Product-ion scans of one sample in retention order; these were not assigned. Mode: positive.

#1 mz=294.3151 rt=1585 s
* 82.981 -> 85
* 98.070 -> 66
* 111.015 -> 70
* 122.136 -> 52
* 124.081 -> 71
* 133.101 -> 59
* 139.992 -> 52
* 150.928 -> 53
* 165.982 -> 124
* 167.217 -> 71
* 202.121 -> 126
* 221.164 -> 99
* 230.260 -> 55
* 234.185 -> 50
* 235.228 -> 145
* 236.182 -> 110
* 248.235 -> 389
* 252.283 -> 64
* 253.260 -> 65
* 266.233 -> 223
* 276.276 -> 999
* 277.284 -> 500

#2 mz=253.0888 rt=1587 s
* 55.021 -> 25
* 85.098 -> 22
* 107.148 -> 34
* 109.081 -> 46
* 122.969 -> 75
* 125.055 -> 53
* 138.146 -> 53
* 151.124 -> 34
* 165.124 -> 31
* 169.058 -> 89
* 175.096 -> 71
* 177.100 -> 51
* 178.163 -> 60
* 180.171 -> 52
* 193.126 -> 329
* 195.023 -> 699
* 207.155 -> 184
* 211.041 -> 577
* 217.233 -> 210
* 225.223 -> 51
* 235.205 -> 999
* 236.270 -> 114

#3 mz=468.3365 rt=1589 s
* 110.072 -> 22
* 294.316 -> 576
* 295.319 -> 497
* 296.323 -> 999
* 312.326 -> 242
* 313.330 -> 214
* 314.333 -> 456
* 393.297 -> 36
* 394.299 -> 147
* 448.323 -> 34
* 449.321 -> 39
* 450.325 -> 538
* 468.335 -> 632

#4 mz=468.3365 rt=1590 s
* 295.319 -> 29
* 312.331 -> 78
* 313.330 -> 237
* 314.332 -> 109
* 425.334 -> 58
* 449.376 -> 999
* 450.339 -> 652

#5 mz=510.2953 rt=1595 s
* 104.107 -> 258
* 167.980 -> 388
* 184.074 -> 52
* 449.241 -> 999
* 467.251 -> 50
* 510.294 -> 690

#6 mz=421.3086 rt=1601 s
* 95.098 -> 36
* 122.993 -> 38
* 155.029 -> 81
* 177.183 -> 30
* 193.206 -> 74
* 205.192 -> 36
* 251.275 -> 35
* 267.307 -> 53
* 275.343 -> 35
* 288.118 -> 32
* 317.386 -> 40
* 321.105 -> 59
* 339.136 -> 29
* 347.308 -> 42
* 361.389 -> 183
* 363.337 -> 146
* 365.369 -> 101
* 375.462 -> 82
* 379.310 -> 30
* 380.266 -> 33
* 403.406 -> 999
* 404.374 -> 97

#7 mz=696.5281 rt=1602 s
* 171.045 -> 386
* 227.119 -> 999
* 228.218 -> 28
* 359.303 -> 23
* 599.597 -> 41
* 611.417 -> 27
* 638.557 -> 28
* 678.434 -> 58
* 679.461 -> 126

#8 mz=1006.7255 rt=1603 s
* 259.180 -> 255
* 273.185 -> 498
* 277.143 -> 999
* 291.128 -> 646
* 295.229 -> 987
* 333.233 -> 266
* 351.253 -> 479
* 365.313 -> 188
* 505.494 -> 261
* 515.497 -> 295
* 517.393 -> 251
* 531.369 -> 275
* 533.414 -> 261
* 535.444 -> 265
* 545.559 -> 235
* 623.503 -> 184
* 641.587 -> 758
* 645.532 -> 663
* 659.530 -> 220
* 935.714 -> 186
* 988.860 -> 216
* 989.842 -> 329

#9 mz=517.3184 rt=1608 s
* 117.051 -> 110
* 305.964 -> 75
* 321.216 -> 240
* 323.172 -> 414
* 377.305 -> 69
* 432.110 -> 64
* 433.143 -> 87
* 435.450 -> 84
* 439.348 -> 133
* 443.399 -> 75
* 452.858 -> 56
* 453.492 -> 85
* 457.455 -> 230
* 459.378 -> 204
* 471.403 -> 175
* 475.073 -> 60
* 481.495 -> 95
* 482.494 -> 51
* 487.193 -> 59
* 498.695 -> 84
* 499.512 -> 999
* 500.512 -> 69

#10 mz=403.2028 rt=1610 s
* 128.954 -> 22
* 230.212 -> 25
* 244.228 -> 23
* 283.264 -> 180
* 284.267 -> 43
* 291.078 -> 837
* 300.327 -> 20
* 340.359 -> 38
* 347.141 -> 999
* 403.204 -> 486

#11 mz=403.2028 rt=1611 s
* 283.330 -> 237
* 284.345 -> 72
* 291.236 -> 62
* 305.221 -> 32
* 329.268 -> 87
* 342.348 -> 26
* 343.180 -> 26
* 345.294 -> 22
* 347.155 -> 999
* 348.152 -> 43
* 361.210 -> 41
* 367.696 -> 21
* 385.397 -> 256
* 386.326 -> 22

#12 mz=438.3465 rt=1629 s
* 140.037 -> 48
* 199.123 -> 57
* 209.174 -> 37
* 252.234 -> 49
* 284.234 -> 70
* 296.312 -> 39
* 321.259 -> 46
* 353.429 -> 94
* 365.453 -> 69
* 378.336 -> 134
* 379.329 -> 74
* 380.425 -> 133
* 392.342 -> 93
* 393.652 -> 48
* 395.405 -> 39
* 397.253 -> 42
* 402.372 -> 136
* 403.327 -> 42
* 410.303 -> 44
* 419.770 -> 53
* 420.400 -> 999
* 421.376 -> 610

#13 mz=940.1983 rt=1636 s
* 340.004 -> 214
* 538.154 -> 63
* 566.175 -> 999
* 584.163 -> 388
* 703.647 -> 26
* 853.683 -> 157
* 855.045 -> 64
* 855.996 -> 21
* 881.704 -> 31
* 882.606 -> 26
* 896.403 -> 36
* 921.890 -> 58
* 923.094 -> 41

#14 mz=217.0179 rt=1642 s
* 58.999 -> 38
* 83.098 -> 118
* 107.087 -> 48
* 109.077 -> 36
* 111.020 -> 110
* 115.032 -> 105
* 132.035 -> 40
* 133.953 -> 53
* 147.190 -> 38
* 155.027 -> 339
* 157.033 -> 999
* 158.032 -> 187
* 161.199 -> 93
* 161.923 -> 136
* 173.118 -> 363
* 175.141 -> 141
* 176.030 -> 158
* 180.171 -> 32
* 188.169 -> 59
* 189.101 -> 101
* 199.149 -> 264
* 200.190 -> 45

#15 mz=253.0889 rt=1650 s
* 59.082 -> 225
* 97.106 -> 49
* 108.935 -> 80
* 123.162 -> 64
* 137.050 -> 57
* 138.134 -> 61
* 141.103 -> 54
* 146.986 -> 46
* 151.111 -> 76
* 155.124 -> 53
* 157.010 -> 74
* 165.118 -> 73
* 169.080 -> 60
* 179.057 -> 86
* 192.912 -> 475
* 194.949 -> 615
* 196.162 -> 231
* 207.191 -> 100
* 211.005 -> 481
* 217.159 -> 100
* 235.134 -> 999
* 236.057 -> 145

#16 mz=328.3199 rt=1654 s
* 95.085 -> 48
* 97.101 -> 32
* 98.984 -> 28
* 109.101 -> 24
* 111.117 -> 13
* 128.954 -> 15
* 156.175 -> 325
* 160.170 -> 21
* 184.206 -> 52
* 212.238 -> 347
* 216.232 -> 42
* 226.886 -> 32
* 256.300 -> 21
* 280.300 -> 30
* 282.992 -> 11
* 284.296 -> 15
* 298.311 -> 252
* 300.327 -> 20
* 310.311 -> 116
* 310.347 -> 68
* 311.295 -> 62
* 328.324 -> 999

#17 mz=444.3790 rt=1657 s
* 109.101 -> 392
* 115.884 -> 114
* 117.002 -> 109
* 128.954 -> 311
* 153.988 -> 109
* 164.922 -> 157
* 215.747 -> 114
* 296.331 -> 221
* 300.326 -> 999
* 311.295 -> 512
* 319.352 -> 129
* 323.259 -> 122
* 323.690 -> 115
* 325.308 -> 227
* 393.313 -> 111
* 426.432 -> 875

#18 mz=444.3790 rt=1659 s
* 257.226 -> 43
* 259.183 -> 36
* 286.308 -> 41
* 300.354 -> 628
* 306.286 -> 36
* 311.365 -> 190
* 312.190 -> 40
* 315.264 -> 63
* 325.365 -> 131
* 346.330 -> 41
* 356.420 -> 47
* 359.141 -> 59
* 363.251 -> 36
* 384.149 -> 146
* 386.396 -> 208
* 388.363 -> 119
* 400.842 -> 46
* 408.418 -> 63
* 418.843 -> 38
* 426.412 -> 999
* 427.418 -> 394
* 429.268 -> 60

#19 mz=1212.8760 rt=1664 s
* 297.348 -> 67
* 341.208 -> 79
* 353.068 -> 88
* 385.334 -> 128
* 397.375 -> 76
* 441.260 -> 49
* 549.739 -> 45
* 573.524 -> 50
* 617.493 -> 73
* 705.451 -> 49
* 749.541 -> 57
* 855.524 -> 67
* 879.895 -> 42
* 943.628 -> 119
* 1001.562 -> 45
* 1086.262 -> 59
* 1125.694 -> 61
* 1128.444 -> 50
* 1151.527 -> 48
* 1169.815 -> 39
* 1184.564 -> 45
* 1195.848 -> 999

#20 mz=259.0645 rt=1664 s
* 114.913 -> 70
* 156.961 -> 117
* 181.832 -> 25
* 183.952 -> 23
* 193.848 -> 26
* 196.949 -> 31
* 217.018 -> 106
* 259.066 -> 999

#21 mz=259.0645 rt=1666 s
* 121.064 -> 21
* 135.076 -> 35
* 147.132 -> 151
* 175.057 -> 37
* 182.000 -> 62
* 189.048 -> 64
* 193.090 -> 57
* 199.150 -> 240
* 201.164 -> 251
* 203.166 -> 27
* 215.163 -> 193
* 215.986 -> 65
* 217.166 -> 312
* 231.268 -> 53
* 232.090 -> 75
* 235.886 -> 25
* 240.251 -> 44
* 241.201 -> 999
* 242.216 -> 35
* 250.805 -> 27

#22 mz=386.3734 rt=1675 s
* 95.992 -> 227
* 127.942 -> 243
* 128.954 -> 999
* 195.098 -> 284
* 255.119 -> 400
* 369.283 -> 257
* 369.391 -> 599
* 374.089 -> 218

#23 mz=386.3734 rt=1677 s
* 123.079 -> 61
* 161.095 -> 47
* 177.169 -> 32
* 189.233 -> 42
* 219.179 -> 83
* 255.133 -> 140
* 257.240 -> 41
* 258.209 -> 36
* 264.116 -> 56
* 275.118 -> 52
* 284.981 -> 64
* 313.261 -> 55
* 317.314 -> 105
* 320.287 -> 36
* 324.333 -> 86
* 325.720 -> 36
* 331.260 -> 47
* 341.415 -> 67
* 343.140 -> 53
* 345.107 -> 41
* 369.367 -> 999
* 370.331 -> 233

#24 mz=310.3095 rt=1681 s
* 97.114 -> 86
* 109.095 -> 142
* 111.060 -> 160
* 123.074 -> 65
* 125.109 -> 97
* 135.163 -> 68
* 137.180 -> 161
* 138.111 -> 70
* 151.186 -> 70
* 152.116 -> 64
* 156.159 -> 57
* 184.214 -> 59
* 226.225 -> 150
* 240.187 -> 78
* 250.261 -> 169
* 251.242 -> 105
* 253.196 -> 87
* 254.307 -> 78
* 268.173 -> 122
* 275.302 -> 150
* 292.341 -> 999
* 293.312 -> 410

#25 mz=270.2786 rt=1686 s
* 207.110 -> 24
* 210.239 -> 37
* 212.069 -> 24
* 228.135 -> 999
* 252.123 -> 145
* 253.236 -> 131

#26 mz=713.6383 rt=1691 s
* 195.028 -> 205
* 386.435 -> 280
* 393.223 -> 135
* 440.209 -> 145
* 597.004 -> 215
* 613.726 -> 185
* 615.688 -> 162
* 628.378 -> 371
* 629.179 -> 283
* 630.873 -> 163
* 653.241 -> 245
* 654.450 -> 768
* 655.499 -> 999
* 657.231 -> 184
* 664.585 -> 153
* 669.135 -> 251
* 670.382 -> 293
* 678.621 -> 200
* 683.764 -> 223
* 694.686 -> 190
* 695.632 -> 828
* 696.548 -> 613

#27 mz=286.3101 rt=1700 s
* 85.061 -> 21
* 105.089 -> 36
* 189.995 -> 25
* 205.187 -> 67
* 212.125 -> 33
* 226.181 -> 82
* 227.042 -> 54
* 230.168 -> 42
* 244.129 -> 56
* 245.133 -> 28
* 268.279 -> 999
* 269.190 -> 283

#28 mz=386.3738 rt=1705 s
* 100.113 -> 159
* 128.953 -> 427
* 164.920 -> 155
* 184.151 -> 115
* 189.126 -> 132
* 281.194 -> 148
* 282.316 -> 275
* 300.329 -> 363
* 302.985 -> 118
* 325.333 -> 135
* 356.111 -> 120
* 368.389 -> 999
* 369.282 -> 179
* 380.098 -> 126

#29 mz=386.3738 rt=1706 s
* 161.034 -> 31
* 190.199 -> 40
* 218.211 -> 33
* 253.300 -> 24
* 258.173 -> 25
* 272.843 -> 23
* 282.122 -> 22
* 296.334 -> 36
* 297.339 -> 68
* 300.365 -> 126
* 301.336 -> 37
* 323.378 -> 24
* 325.402 -> 90
* 327.212 -> 45
* 328.181 -> 35
* 330.331 -> 97
* 341.283 -> 23
* 351.304 -> 28
* 358.405 -> 24
* 368.390 -> 999
* 369.311 -> 693
* 370.195 -> 40

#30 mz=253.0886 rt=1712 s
* 59.067 -> 166
* 97.074 -> 51
* 111.141 -> 103
* 123.113 -> 90
* 138.157 -> 45
* 151.172 -> 125
* 153.154 -> 39
* 155.129 -> 42
* 163.160 -> 47
* 165.152 -> 79
* 177.178 -> 58
* 178.205 -> 121
* 179.168 -> 45
* 181.151 -> 46
* 192.991 -> 341
* 194.187 -> 45
* 195.070 -> 501
* 196.213 -> 222
* 197.145 -> 56
* 210.998 -> 654
* 225.238 -> 42
* 235.146 -> 999

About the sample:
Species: Homo sapiens
Acquired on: LTQ Orbitrap Velos
Study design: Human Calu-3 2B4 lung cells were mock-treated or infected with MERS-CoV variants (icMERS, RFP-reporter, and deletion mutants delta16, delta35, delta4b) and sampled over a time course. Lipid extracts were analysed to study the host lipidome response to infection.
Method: lipidomics, positive mode
Time: 0 hours
Treatment: mock infection
Material: Calu-3 2B4 cells
Dataset: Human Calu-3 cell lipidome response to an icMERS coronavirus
